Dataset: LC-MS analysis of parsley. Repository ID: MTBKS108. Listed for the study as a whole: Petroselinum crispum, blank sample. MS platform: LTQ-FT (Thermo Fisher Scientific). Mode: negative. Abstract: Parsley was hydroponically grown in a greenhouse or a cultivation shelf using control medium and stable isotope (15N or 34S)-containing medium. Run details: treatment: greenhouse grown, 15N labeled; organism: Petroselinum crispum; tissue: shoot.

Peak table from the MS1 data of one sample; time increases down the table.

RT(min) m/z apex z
32.54 363.1662 3.0e4 1
32.58 409.1202 3.6e4 1
32.62 605.2119 4.1e4 1
32.62 529.1234 3.7e4 1
32.62 511.1128 2.4e4 1
32.62 485.1336 2.0e4 1
32.62 509.2243 1.6e4 1
32.66 477.1979 3.2e4 1
32.66 563.1255 2.9e4 1
32.66 373.1142 2.5e4 1
32.66 377.1455 2.4e4 1
32.70 409.1203 4.6e4 1
32.74 431.1198 2.3e4 1
32.74 475.1097 2.0e4 1
32.78 627.1565 3.1e4 1
32.82 571.1802 2.9e4 1
32.87 507.2086 5.6e4 1
32.87 815.3183 2.6e4 1
32.87 461.2030 2.5e4 1
32.87 377.1820 1.8e4 1
32.91 485.1851 3.3e4 1
32.95 343.1037 1.9e4 -
32.95 521.1516 1.8e4 1
32.99 449.1668 8.2e4 1
32.99 725.2510 2.4e4 1
32.99 360.1019 2.2e4 -
32.99 655.2012 1.8e4 1
33.07 795.3287 5.2e4 1
33.07 729.2817 4.9e4 1
33.07 345.1558 2.6e4 1
33.07 551.1907 2.1e4 1
33.11 525.2193 8.8e4 -
33.11 405.1769 8.0e4 1
33.11 451.1824 4.9e4 1
33.11 839.3185 2.9e4 1
33.11 479.2138 2.7e4 1
33.11 467.1597 2.2e4 1
33.11 565.1335 2.2e4 1
33.15 609.1465 3.2e4 1
33.15 343.1038 2.6e4 1
33.19 597.2038 2.9e4 1
33.19 809.2721 2.7e4 1
33.19 569.2091 2.7e4 1
33.19 549.1102 1.6e4 1
33.23 539.1620 2.0e4 1
33.27 405.1041 6.0e4 1
33.31 555.1936 1.6e4 1
33.36 783.2559 2.2e4 1
33.41 325.0966 3.0e4 -
33.45 469.1929 4.8e4 1
33.53 771.3286 3.6e4 1
33.53 417.1094 3.1e4 1
33.57 925.2821 2.8e4 1
33.57 841.2666 1.7e4 1
33.57 405.1405 1.6e4 1
33.61 903.3341 2.2e4 1
33.65 549.1828 2.7e4 1
33.65 873.3234 2.0e4 1
33.65 769.3129 1.6e4 1
33.69 903.3703 5.5e4 1
33.69 479.2136 5.3e4 1
33.69 791.3186 4.5e4 1
33.69 843.3130 2.2e4 1
33.69 884.3436 1.9e4 2
33.73 413.1666 5.7e4 1
33.73 465.1617 4.0e4 1
33.73 569.2089 2.5e4 1
33.73 419.1561 2.1e4 1
33.73 725.2143 1.9e4 1
33.73 801.3029 1.6e4 1
33.78 367.1611 6.3e4 1
33.78 539.1984 3.9e4 1
33.78 503.1670 2.1e4 1
33.78 599.1983 1.7e4 1
33.85 793.1225 2.6e4 1
33.85 421.1718 1.8e4 -
33.85 377.1819 1.7e4 1
33.89 645.2612 7.4e4 1
33.89 727.3026 1.8e4 1
33.93 487.1460 3.3e4 1
33.93 809.3077 1.9e4 1
33.93 489.1616 1.8e4 1
34.01 595.2608 7.3e4 1
34.01 549.2556 1.8e4 1
34.05 535.2035 2.3e4 1
34.05 489.2192 1.8e4 1
34.05 447.1875 1.7e4 1
34.09 649.2383 2.1e4 1
34.09 881.3286 2.1e4 1
34.09 495.2084 1.9e4 1
34.09 495.1487 1.8e4 1
34.14 739.2659 2.0e4 1
34.18 909.3233 6.5e4 1
34.18 853.3342 3.6e4 1
34.18 621.2401 2.1e4 1
34.18 579.1570 2.0e4 1
34.18 467.1331 1.7e4 1
34.18 619.1880 1.7e4 1
34.22 369.1768 5.2e4 1
34.22 855.3138 3.7e4 1
